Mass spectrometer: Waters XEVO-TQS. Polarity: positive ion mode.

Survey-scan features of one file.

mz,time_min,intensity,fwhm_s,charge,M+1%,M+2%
540.686,0.88,8.3e6,104,-,-,-
488.069,0.88,8.2e6,57,-,-,-
797.935,0.88,8.0e6,28,-,-,-
584.917,0.88,7.9e6,32,-,-,-
528.524,0.88,7.9e6,127,-,-,-
496.454,0.88,7.7e6,95,-,-,-
798.511,0.88,7.4e6,19,-,-,-
622.682,0.88,7.1e6,22,-,-,-
528.076,0.94,8.6e6,25,-,-,-
518.154,0.94,8.0e6,19,-,-,-
474.562,0.94,7.8e6,13,-,-,-
460.543,0.94,7.8e6,66,-,-,-
460.287,0.99,1.0e7,82,-,-,-
460.159,0.99,9.3e6,35,-,-,-
430.329,1.04,7.9e6,66,-,-,-
139.945,1.04,7.5e6,13,-,-,-
488.325,1.04,7.2e6,56,-,-,-
488.005,1.09,7.2e6,47,-,-,-
540.494,1.20,1.1e7,208,-,-,-
496.326,1.20,8.9e6,212,-,-,-
140.073,1.20,7.3e6,22,-,-,-
666.656,1.20,6.5e6,38,-,-,-
628.571,1.25,7.9e6,111,-,-,-
528.652,1.25,7.7e6,78,-,-,-
599.191,1.25,6.8e6,19,-,-,-
305.692,1.31,8.7e6,76,-,-,-
577.620,1.31,8.3e6,60,-,-,-
517.962,1.31,7.8e6,28,-,-,-
325.857,1.31,7.3e6,35,-,-,-
561.937,1.31,7.1e6,35,-,-,-
510.985,1.36,8.1e6,47,-,-,-
516.682,1.36,7.7e6,16,-,-,-
334.820,1.36,7.6e6,66,-,-,-
496.518,1.41,9.1e6,44,-,-,-
665.632,1.41,6.5e6,25,-,-,-
628.187,1.46,7.8e6,51,-,-,-
606.040,1.46,7.6e6,54,-,-,-
408.245,1.46,7.0e6,38,-,-,-
555.216,1.46,6.7e6,32,-,-,-
711.206,1.52,7.5e6,76,-,-,-
